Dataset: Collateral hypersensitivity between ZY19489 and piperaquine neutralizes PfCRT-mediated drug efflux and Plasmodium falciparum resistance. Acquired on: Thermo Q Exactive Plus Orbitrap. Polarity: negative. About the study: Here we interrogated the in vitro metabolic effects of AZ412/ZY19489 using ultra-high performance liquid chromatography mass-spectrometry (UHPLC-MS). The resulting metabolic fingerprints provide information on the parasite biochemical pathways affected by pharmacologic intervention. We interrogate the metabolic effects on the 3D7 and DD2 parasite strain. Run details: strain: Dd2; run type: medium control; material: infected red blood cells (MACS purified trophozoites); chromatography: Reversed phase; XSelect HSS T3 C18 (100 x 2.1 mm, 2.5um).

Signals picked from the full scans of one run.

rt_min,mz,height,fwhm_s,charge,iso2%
19.17,251.213,1.6e5,6,-,-
19.17,369.248,7.8e4,21,-,-
19.18,359.256,5.4e5,9,1,-
19.18,485.360,4.1e5,4,1,-
19.18,347.205,4.1e5,6,-,-
19.18,304.169,2.9e5,10,1,28
19.18,337.208,2.5e5,6,1,-
19.18,278.153,2.4e5,5,-,-
19.18,469.365,2.2e5,8,1,-
19.18,308.260,1.5e5,6,-,-
19.18,345.240,1.4e5,11,-,-
19.18,393.240,1.3e5,26,-,-
19.18,511.376,1.3e5,5,-,-
19.18,469.329,1.2e5,6,-,-
19.18,322.276,1.0e5,5,-,-
19.18,422.365,9.9e4,6,-,-
19.18,376.193,8.7e4,4,-,-
19.18,482.386,8.6e4,5,-,-
19.18,280.150,8.2e4,4,-,-
19.18,539.371,8.0e4,6,-,-
19.18,375.197,7.2e4,4,-,-
19.18,362.230,7.2e4,5,-,-
19.18,420.200,6.8e4,4,-,-
19.18,419.204,6.7e4,5,-,-
19.18,527.407,6.6e4,4,-,-
19.18,574.451,6.5e4,5,-,-
19.19,338.271,4.3e5,6,1,-
19.19,291.172,2.2e5,6,-,-
19.19,250.218,1.6e5,5,-,-
19.19,367.224,1.3e5,33,-,-
19.19,524.407,9.2e4,5,-,-
19.19,541.386,7.7e4,5,-,-
19.19,593.418,7.0e4,3,-,-
19.19,542.418,6.9e4,3,-,-
19.20,348.218,4.8e5,21,1,-
19.20,553.386,3.2e5,4,1,-
19.20,372.220,2.0e5,5,-,-
19.20,353.318,1.8e5,7,-,-
19.20,413.339,1.3e5,8,-,-
19.20,267.172,1.2e5,9,-,-
19.21,368.317,4.5e5,6,1,-
19.21,416.228,4.0e5,5,1,-
19.21,317.200,3.9e5,6,1,38
19.21,346.180,2.6e5,6,-,-
19.21,415.231,1.8e5,5,-,-
19.21,471.381,1.3e5,8,1,-
19.21,335.198,1.2e5,8,-,-
19.21,621.413,9.6e4,3,-,-
19.21,348.177,8.4e4,5,-,-
19.21,386.328,6.9e4,5,-,-
19.22,334.251,5.7e5,6,1,-
19.22,306.172,1.0e5,48,-,-
19.22,370.235,9.9e4,5,-,-
19.22,447.336,8.4e4,6,-,-
19.22,592.434,7.4e4,3,-,-
19.23,293.176,1.6e5,5,-,-
19.23,441.370,1.3e5,28,-,-
19.24,367.297,6.0e5,17,1,-
19.24,329.245,4.2e5,7,1,-
19.24,316.169,3.6e5,14,1,29
19.24,444.973,1.5e5,5,-,-
19.24,290.153,1.4e5,5,-,-
19.24,254.213,1.3e5,6,-,-
19.24,434.311,1.0e5,5,-,-
19.24,305.201,9.7e4,6,-,-
19.24,397.235,8.0e4,50,-,-
19.24,443.386,8.0e4,8,-,-
19.25,302.234,1.5e5,5,-,-
19.25,283.239,6.8e4,7,-,-
19.27,252.197,2.3e5,20,1,-
19.27,401.339,2.2e5,9,-,-
19.27,361.227,1.6e5,11,-,-
19.27,322.216,9.0e4,5,-,-
19.27,327.266,7.5e4,9,-,-
19.27,364.250,6.8e4,10,-,-
19.28,294.172,5.1e5,25,1,-
19.28,374.309,4.7e5,5,1,-
19.28,346.260,3.4e5,6,1,-
19.28,423.360,1.8e5,5,-,-
19.28,327.201,1.5e5,24,-,-
19.28,313.166,1.1e5,5,-,-
19.28,373.312,1.1e5,5,-,-
19.28,418.316,1.0e5,5,-,-
19.29,332.245,4.1e5,5,1,-
19.29,281.176,2.4e5,8,1,-
19.29,415.355,2.0e5,6,1,-
19.29,323.198,8.9e4,44,-,-
19.29,350.175,8.6e4,9,-,-
19.29,394.294,7.5e4,4,-,-
19.29,499.412,6.9e4,29,-,-
19.29,309.255,5.2e5,5,1,-
19.29,395.328,1.7e5,5,-,-
19.30,391.274,2.6e5,9,1,30
19.31,264.137,2.7e5,6,-,-
19.31,266.135,9.3e4,5,-,-
19.31,295.155,6.7e4,14,-,-
19.32,339.229,5.0e5,6,1,-
19.32,330.185,3.1e5,6,1,45
19.32,380.208,3.0e5,9,1,-
19.32,397.308,2.6e5,6,1,-
19.32,394.224,2.2e5,20,1,-
19.32,375.206,1.5e5,7,-,-
19.32,357.313,1.0e5,12,-,-
19.32,260.142,9.1e4,5,-,-
19.32,384.312,8.5e4,10,-,-
19.32,455.313,8.2e4,10,-,-
19.32,353.209,7.6e4,57,-,-
19.32,275.187,6.8e4,9,-,-
19.32,361.208,6.7e4,9,-,-
19.33,353.281,3.2e5,9,1,-
19.33,399.250,2.6e5,27,-,-
19.33,359.211,2.1e5,10,-,-
19.33,302.190,1.9e5,5,-,-
19.33,385.235,1.2e5,42,-,-
19.33,284.151,7.1e4,6,-,-
19.33,420.276,6.8e4,6,-,-
19.34,509.396,9.2e4,6,-,-
19.34,537.391,7.2e4,7,-,-
19.35,412.271,5.6e5,7,1,-
19.35,382.308,1.6e5,5,-,-
19.35,388.227,1.6e5,8,-,-
19.35,283.203,1.0e5,21,-,-
19.35,320.187,9.9e4,99,-,-
19.35,525.391,9.8e4,5,-,-
19.35,422.364,8.6e4,5,-,-
19.35,253.145,8.0e4,8,-,-
19.35,406.243,6.8e4,8,-,-
19.36,254.176,5.8e5,21,1,-
19.36,314.234,3.1e5,10,1,-
19.36,320.200,3.0e5,22,1,33
19.36,288.218,2.0e5,5,-,-
19.36,336.302,1.9e5,5,-,-
19.36,376.234,1.8e5,6,-,-
19.36,393.975,1.2e5,5,-,-
19.36,688.951,9.1e4,4,-,-
19.36,304.156,8.1e4,11,-,-
19.36,523.375,7.3e4,6,-,-
19.37,460.029,4.4e5,5,-,-
19.37,391.978,4.0e5,5,-,-
19.37,352.190,2.4e5,6,-,-
19.37,381.240,2.0e5,38,-,-
19.37,435.985,1.7e5,5,-,-
19.37,446.014,1.7e5,5,-,-
19.37,316.249,1.6e5,5,-,-
19.37,459.033,9.7e4,5,-,-
19.37,372.280,8.9e4,5,-,-
19.37,361.221,8.6e4,6,-,-
19.37,579.402,8.3e4,5,-,-
19.37,378.193,7.8e4,20,-,-
19.37,403.002,7.7e4,3,-,-
19.37,444.053,7.0e4,3,-,-
19.37,265.145,6.7e4,5,-,-
19.38,284.187,6.2e5,15,1,-
19.38,331.180,6.1e5,9,-,-
19.38,279.208,2.7e5,14,1,-
19.38,333.177,2.0e5,9,-,-
19.38,362.217,1.9e5,5,-,-
19.38,285.219,1.5e5,28,-,-
19.38,351.229,1.5e5,36,-,-
19.38,343.224,1.1e5,44,-,-
19.38,372.220,8.8e4,5,-,-
19.38,358.243,8.7e4,10,-,-
19.38,390.212,7.3e4,6,-,-
19.38,324.195,6.9e4,2,-,-
19.38,424.355,6.9e4,10,-,-
19.39,407.256,6.6e5,5,1,-
19.39,311.975,2.3e5,5,-,-
19.39,251.177,1.9e5,5,-,-
19.40,402.212,4.4e5,5,1,-
19.40,355.224,4.3e5,12,1,-
19.40,286.203,3.7e5,24,1,-
19.40,387.243,2.1e5,12,-,-
19.40,318.229,1.2e5,6,-,-
19.40,337.214,1.1e5,55,-,-
19.40,592.397,7.7e4,3,-,-
19.41,401.215,2.2e5,5,-,-
19.41,349.190,9.3e4,60,-,-
19.41,430.204,7.0e4,3,-,-
19.41,266.164,6.7e4,4,-,-
19.42,334.203,1.3e5,83,-,-
19.42,346.203,1.2e5,24,-,-
19.43,366.229,4.2e5,38,1,-
19.43,372.251,3.5e5,7,1,-
19.44,278.176,6.6e5,12,1,-
19.44,345.195,2.5e5,6,-,-
19.44,351.224,1.1e5,5,-,-
19.44,347.192,7.4e4,5,-,-
19.44,360.259,6.6e4,7,-,-
19.45,349.227,3.7e5,6,-,-
19.45,423.323,2.9e5,10,1,-
19.45,313.250,2.9e5,5,1,-
19.45,418.316,2.0e5,9,-,-
19.45,373.312,1.5e5,9,-,-
19.45,375.312,1.3e5,9,-,-
19.45,394.294,1.1e5,7,-,-
19.45,417.319,9.9e4,8,-,-
19.45,622.517,8.7e4,4,-,-
19.45,364.261,6.5e4,5,-,-
19.46,255.172,9.3e4,8,-,-
19.47,482.282,9.9e4,4,-,-
19.47,371.247,9.1e4,7,-,-
19.47,481.285,6.7e4,3,-,-
19.48,374.309,6.1e5,9,-,-
19.48,411.262,2.0e5,5,-,-
19.48,311.234,1.9e5,50,-,-
19.48,702.518,1.6e5,3,1,-
19.48,697.540,1.2e5,3,-,-
19.48,458.273,1.1e5,6,-,-
19.48,659.476,1.0e5,3,-,-
19.48,340.305,6.7e4,7,-,-
19.49,373.271,5.7e5,12,1,-
19.49,459.270,2.2e5,5,-,-
19.49,268.228,1.2e5,6,-,-
19.49,314.298,1.0e5,8,-,-
19.49,652.601,9.0e4,6,-,-
19.49,313.166,6.5e4,6,-,-
19.49,419.319,6.5e4,8,-,-
19.50,398.255,1.6e5,12,-,-
19.50,636.460,1.5e5,4,-,-
19.50,277.145,1.3e5,9,-,-
19.50,448.326,1.0e5,8,-,-
19.50,369.247,6.7e4,12,-,-
19.51,333.219,1.7e5,6,-,-
19.51,595.506,1.5e5,5,1,-
19.51,509.360,1.2e5,6,-,-
19.51,623.439,1.0e5,3,-,-
19.51,396.218,9.8e4,7,-,-
19.51,377.258,9.7e4,13,-,-
19.51,353.198,8.4e4,5,-,-
19.51,593.418,6.9e4,3,-,-
19.51,438.250,6.8e4,16,-,-
19.52,329.209,4.1e5,5,1,-
19.52,293.187,2.9e5,6,-,-
19.52,346.239,2.1e5,9,-,-
19.52,315.193,1.8e5,5,-,-
19.52,332.183,1.5e5,5,-,-
19.52,404.245,1.3e5,9,-,-
19.52,322.275,1.3e5,6,-,-
19.52,582.486,1.1e5,5,-,-
19.52,552.402,9.9e4,3,-,-
19.52,401.266,9.5e4,22,-,-
19.52,496.340,9.4e4,5,-,-
19.52,321.227,8.1e4,7,-,-
19.52,580.397,7.9e4,3,-,-
19.52,345.203,7.2e4,4,-,-
19.53,372.240,2.6e5,17,-,-
19.53,406.224,1.7e5,7,-,-
19.53,427.354,1.1e5,9,-,-
19.53,293.224,6.9e4,10,-,-
19.53,389.258,6.6e5,6,1,32
19.53,316.250,4.6e5,5,1,-
19.53,399.287,4.0e5,12,1,-
19.53,494.970,3.9e5,5,-,-
19.53,270.208,3.1e5,7,-,-
19.53,318.172,2.7e5,9,1,-
19.53,428.313,2.1e5,12,-,-
19.53,276.197,1.5e5,6,-,-
19.53,330.193,1.5e5,6,-,-
19.53,348.195,1.5e5,16,-,-
19.53,416.277,1.3e5,6,-,-
19.53,263.213,1.2e5,5,-,-
19.53,256.228,1.1e5,5,-,-
19.53,424.235,1.1e5,18,-,-
19.53,368.292,7.7e4,5,-,-
19.53,391.225,7.6e4,16,-,-
19.53,292.205,6.6e4,3,-,-
19.54,306.208,3.9e5,6,1,-
19.54,409.271,3.1e5,9,1,-
19.54,250.145,3.0e5,8,-,-
19.54,302.234,2.9e5,7,1,-
19.54,265.192,2.9e5,16,1,-
19.54,382.224,2.0e5,39,-,-
19.54,302.190,1.4e5,6,-,-
19.54,258.208,1.4e5,7,-,-
19.54,499.376,1.1e5,5,-,-
19.54,456.259,8.5e4,6,-,-
19.54,310.239,7.3e4,14,-,-
19.55,279.172,1.2e5,6,-,-
19.55,738.947,1.0e5,5,-,-
19.55,400.282,7.0e4,4,-,-
19.55,483.381,6.6e4,4,-,-
19.56,322.185,2.5e5,5,-,-
19.56,363.230,2.2e5,9,-,-
19.56,383.292,1.9e5,6,-,-
19.56,379.224,1.4e5,8,-,-
19.56,294.219,1.3e5,5,-,-
19.56,369.312,6.8e4,3,-,-
19.57,373.263,5.2e5,5,1,29
19.57,414.306,2.3e5,7,-,-
19.57,332.271,1.6e5,5,-,-
19.57,283.239,1.4e5,6,-,-
19.57,321.189,1.1e5,5,-,-
19.57,473.396,8.8e4,10,-,-
19.57,480.345,8.4e4,18,-,-
19.57,479.386,7.7e4,8,-,-
19.58,288.218,4.0e5,5,1,-
19.58,364.214,3.3e5,11,1,-
19.58,395.328,2.2e5,6,-,-
19.58,319.216,1.8e5,11,-,-
19.58,301.205,1.7e5,5,-,-
19.58,317.224,1.4e5,5,-,-
19.58,309.171,1.3e5,5,-,-
19.58,346.224,1.2e5,8,-,-
19.58,413.339,1.1e5,11,-,-
19.58,324.195,1.0e5,4,-,-
19.58,420.240,9.6e4,53,-,-
19.58,356.264,6.7e4,6,-,-
19.59,360.240,3.8e5,15,1,-
19.59,325.250,3.6e5,5,1,-
19.59,356.245,3.1e5,25,1,-
19.59,268.156,2.0e5,7,-,-
19.59,356.200,1.1e5,5,-,-
19.59,412.234,9.0e4,12,-,-
19.59,282.227,7.6e4,11,-,-
19.59,298.239,7.4e4,19,-,-
19.59,307.203,7.2e4,55,-,-
19.60,378.229,3.1e5,18,1,-
19.60,336.195,2.0e5,5,-,-
19.60,362.217,1.7e5,4,-,-
19.60,349.214,1.6e5,6,-,-
19.60,361.221,8.4e4,4,-,-
19.60,406.243,8.2e4,7,-,-
19.61,315.266,2.8e5,6,1,-
19.61,408.310,2.3e5,7,-,-
19.61,346.260,2.2e5,5,-,-
19.61,592.543,1.6e5,3,-,-
19.61,647.537,1.6e5,4,-,-
19.61,362.284,1.4e5,6,-,-
19.61,422.295,1.1e5,5,-,-
19.61,423.251,7.5e4,58,-,-
19.62,432.331,3.5e5,6,-,-
19.62,386.328,2.2e5,6,-,-
19.62,723.565,2.0e5,7,1,-
19.62,609.522,1.6e5,6,1,-
19.62,431.335,1.5e5,6,-,-
19.62,625.517,1.2e5,5,-,-
19.62,721.550,1.1e5,5,-,-
19.62,716.535,1.1e5,3,-,-
19.62,611.538,8.8e4,4,-,-
19.62,718.502,8.1e4,4,-,-
19.62,624.460,8.0e4,3,-,-
19.62,663.470,7.9e4,7,-,-
19.63,387.328,6.3e5,5,1,107
19.63,653.621,5.1e5,4,1,-
19.63,372.312,9.2e4,5,-,-
19.64,650.476,4.4e5,5,1,-
19.64,668.486,1.6e5,5,1,-
19.64,637.454,1.4e5,5,-,-
19.64,757.511,1.2e5,3,-,-
19.64,665.523,8.8e4,3,-,-
19.64,716.556,7.4e4,2,-,-
19.64,278.213,6.5e4,5,-,-
19.65,357.276,4.9e5,6,1,-
19.65,501.277,4.8e5,6,1,-
19.65,662.585,3.9e5,4,1,-
19.65,667.502,3.9e5,5,1,-
19.65,500.281,3.7e5,6,-,-
19.65,430.256,3.1e5,6,-,-
19.65,699.536,2.9e5,6,1,-
19.65,313.214,2.7e5,53,-,-
19.65,544.287,2.7e5,6,-,-
19.65,658.582,2.6e5,6,1,-
19.65,338.234,2.5e5,41,1,-
19.65,471.292,2.5e5,6,-,-
19.65,652.492,2.1e5,5,1,-
19.65,576.402,2.1e5,5,-,-
19.65,690.507,1.7e5,5,-,-
19.65,405.234,1.2e5,6,-,-
19.65,543.224,1.2e5,5,-,-
19.65,515.292,1.1e5,5,-,-
19.65,499.284,1.0e5,5,-,-
19.65,425.230,1.0e5,7,-,-
19.65,441.334,9.7e4,19,-,-
19.65,543.291,9.5e4,5,-,-
19.65,648.460,9.4e4,4,-,-
19.65,719.533,9.4e4,4,-,-
19.65,331.261,7.9e4,3,-,-
19.65,526.495,7.8e4,4,-,-
19.65,665.486,7.6e4,3,-,-
19.65,514.296,7.3e4,5,-,-
19.65,649.553,7.2e4,4,-,-
19.65,527.479,6.8e4,3,-,-
19.65,465.237,6.6e4,3,-,-
19.66,398.210,6.5e5,6,1,32
19.66,344.223,5.4e5,7,1,-
19.66,716.486,4.3e5,4,1,-
19.66,403.237,3.4e5,6,-,-
19.66,449.264,2.7e5,7,1,-
19.66,666.471,2.4e5,5,1,-
19.66,545.283,2.0e5,6,-,-
19.66,636.460,1.4e5,6,-,-
19.66,333.232,1.2e5,6,-,-
19.66,568.433,1.1e5,4,-,-
19.66,257.176,9.0e4,5,-,-
19.66,634.481,8.6e4,5,-,-
19.66,467.186,8.0e4,5,-,-
19.66,487.301,7.6e4,4,-,-
19.66,772.549,6.9e4,2,-,-
19.67,320.223,6.2e5,6,1,-
19.67,384.195,3.6e5,6,1,32
